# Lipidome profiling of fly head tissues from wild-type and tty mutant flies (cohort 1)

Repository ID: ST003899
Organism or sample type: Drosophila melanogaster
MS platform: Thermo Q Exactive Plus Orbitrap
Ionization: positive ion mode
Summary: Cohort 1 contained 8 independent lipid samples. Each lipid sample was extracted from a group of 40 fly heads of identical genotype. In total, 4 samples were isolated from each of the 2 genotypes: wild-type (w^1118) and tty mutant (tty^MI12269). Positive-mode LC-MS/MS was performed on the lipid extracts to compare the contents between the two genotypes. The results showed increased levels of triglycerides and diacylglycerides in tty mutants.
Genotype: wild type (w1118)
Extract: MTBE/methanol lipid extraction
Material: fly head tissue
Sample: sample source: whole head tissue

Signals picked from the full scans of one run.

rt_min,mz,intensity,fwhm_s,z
16.74,864.802,1.8e7,12,1
16.74,902.817,9.8e6,13,1
16.79,448.327,2.7e6,439,1
16.79,867.811,7.3e5,12,1
16.80,890.817,7.2e6,12,1
16.85,834.791,8.4e5,11,1
16.90,666.618,6.1e6,10,1
16.90,649.592,2.9e6,10,1
16.90,860.806,7.9e5,11,1
16.90,671.574,6.5e5,10,-
16.91,367.336,2.5e7,10,1
16.91,853.805,2.0e6,10,1
16.91,824.761,1.3e6,25,-
16.91,949.899,8.3e5,10,-
16.95,878.817,2.9e7,11,1
16.95,883.772,8.0e5,11,-
16.95,381.343,1.5e6,10,1
16.95,680.624,1.4e6,8,1
16.97,962.911,1.1e6,11,1
16.98,379.336,3.6e7,11,1
16.98,678.618,1.4e7,10,1
16.98,904.833,7.6e6,11,1
16.98,661.592,2.3e6,11,1
16.98,683.574,8.5e5,11,1
17.07,893.836,2.8e6,12,-
17.07,383.367,6.9e5,12,-
17.08,930.849,7.7e5,13,1
17.09,892.833,4.5e6,12,-
17.09,894.839,9.0e5,11,1
17.14,381.351,2.3e7,12,1
17.14,663.608,3.3e6,11,1
17.14,685.590,9.0e5,11,1
17.16,680.634,6.4e6,16,1
17.20,397.383,9.6e5,12,-
17.21,862.822,1.4e6,11,1
17.29,674.672,1.5e6,11,-
17.30,369.352,5.8e7,11,1
17.30,675.678,2.5e7,11,1
17.30,395.367,1.5e6,12,-
17.30,880.833,1.1e6,12,1
17.30,694.650,1.1e6,12,1
17.30,888.838,8.7e5,11,1
17.34,906.849,4.4e6,11,1
17.34,703.709,7.7e5,12,1
17.40,932.864,1.4e6,13,1
17.52,383.367,6.8e6,10,1
17.52,682.650,2.3e6,10,1
17.52,665.624,6.0e5,10,1
17.64,397.383,8.3e6,10,1
17.64,890.854,8.2e5,11,1
17.65,696.666,3.1e6,10,1
17.71,371.316,7.8e5,323,1
17.71,338.342,6.9e5,318,-
17.71,419.316,6.0e5,320,-
17.74,934.880,1.2e6,10,1
18.18,1195.126,9.3e5,11,1
21.00,383.204,1.3e6,289,1
22.36,344.985,6.2e5,13,1
22.65,317.023,7.2e5,18,-
